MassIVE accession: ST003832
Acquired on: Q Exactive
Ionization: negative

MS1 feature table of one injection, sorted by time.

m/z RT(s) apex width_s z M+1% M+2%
145.008 457 8.5e4 7 - - -
505.105 457 8.1e4 20 - - -
322.059 457 8.1e4 15 - - -
233.047 457 6.5e4 13 - - -
152.981 457 6.4e4 36 - - -
149.046 457 6.3e4 24 - - -
144.968 457 5.7e4 21 - - -
488.099 457 5.4e4 13 - - -
126.020 457 4.8e4 9 - - -
337.059 457 4.8e4 15 - - -
104.991 457 4.7e4 10 - - -
288.054 457 4.3e4 12 - - -
293.033 458 8.4e4 15 - - -
420.041 458 4.9e4 23 - - -
106.023 459 2.7e5 18 - - -
228.013 459 6.4e4 21 - - -
276.073 460 4.5e4 39 - - -
134.046 460 1.1e5 34 - - -
276.041 460 9.4e4 12 - - -
304.049 460 7.9e4 12 - - -
145.020 460 7.8e4 11 - - -
107.024 460 7.4e4 13 - - -
190.949 460 5.0e4 12 - - -
208.986 460 4.1e4 6 - - -
324.047 461 6.7e4 14 - - -
421.055 462 4.5e5 15 - - -
352.089 462 4.1e5 52 - - -
398.059 462 3.3e5 27 - - -
87.020 462 3.1e5 15 - - -
248.046 462 2.0e5 13 - - -
420.059 462 1.8e5 15 - - -
438.071 462 1.7e5 18 - - -
407.048 462 1.5e5 25 - - -
135.945 462 1.4e5 51 - - -
143.072 462 7.7e4 43 - - -
352.054 462 7.5e4 12 - - -
535.064 462 6.2e4 18 1 20 -
217.047 462 6.0e4 15 - - -
146.025 462 4.6e4 6 - - -
258.031 462 4.2e4 12 - - -
171.067 463 6.3e4 21 - - -
137.941 463 5.8e4 27 - - -
123.057 463 4.5e4 18 - - -
424.054 465 4.1e5 18 - - -
421.079 465 1.0e5 55 - - -
426.058 465 9.4e4 27 - - -
96.009 465 7.3e4 36 - - -
125.025 465 5.7e4 6 - - -
358.040 465 5.2e4 20 - - -
404.065 465 4.5e4 36 - - -
253.093 466 1.6e5 12 - - -
95.980 466 1.2e5 43 - - -
145.009 466 9.7e4 22 - - -
101.036 466 5.7e4 23 - - -
295.068 466 4.3e4 20 - - -
422.040 466 4.2e4 23 - - -
103.999 466 4.1e4 14 - - -
439.090 467 2.9e5 40 - - -
422.076 468 3.3e5 42 - - -
425.059 468 2.4e5 18 - - -
416.069 468 1.5e5 18 - - -
394.044 468 1.3e5 30 - - -
367.053 468 1.1e5 9 - - -
171.041 468 9.9e4 17 - - -
405.060 468 8.7e4 24 - - -
142.051 468 7.6e4 12 - - -
351.058 468 7.0e4 18 - - -
96.970 468 6.9e4 27 - - -
360.039 468 6.8e4 36 - - -
428.058 468 5.5e4 22 - - -
399.062 468 5.3e4 23 - - -
423.037 468 5.2e4 11 - - -
185.082 468 4.8e4 11 - - -
403.062 468 4.6e4 20 - - -
433.044 468 4.2e4 6 - - -
245.044 469 5.7e4 12 - - -
267.029 469 2.7e5 30 2 29 -
72.993 469 2.0e5 14 - - -
129.031 469 1.3e5 60 - - -
145.020 469 8.8e4 11 - - -
129.025 469 6.7e4 8 - - -
145.051 469 5.7e4 12 - - -
189.041 469 5.3e4 18 - - -
164.057 469 4.9e4 20 - - -
426.071 471 2.7e5 22 - - -
332.063 471 1.1e5 9 - - -
375.038 471 8.2e4 3 - - -
523.075 471 6.9e4 12 - - -
216.033 471 6.7e4 12 - - -
409.064 471 5.8e4 18 - - -
341.013 471 4.8e4 15 - - -
154.088 471 4.6e4 6 - - -
222.992 471 4.4e4 6 - - -
655.081 472 4.5e4 39 - - -
330.047 472 5.3e5 27 1 17 -
468.105 472 3.2e5 15 - - -
81.046 472 8.3e4 37 - - -
126.020 472 6.0e4 12 - - -
191.090 472 5.8e4 21 - - -
390.982 472 5.0e4 15 - - -
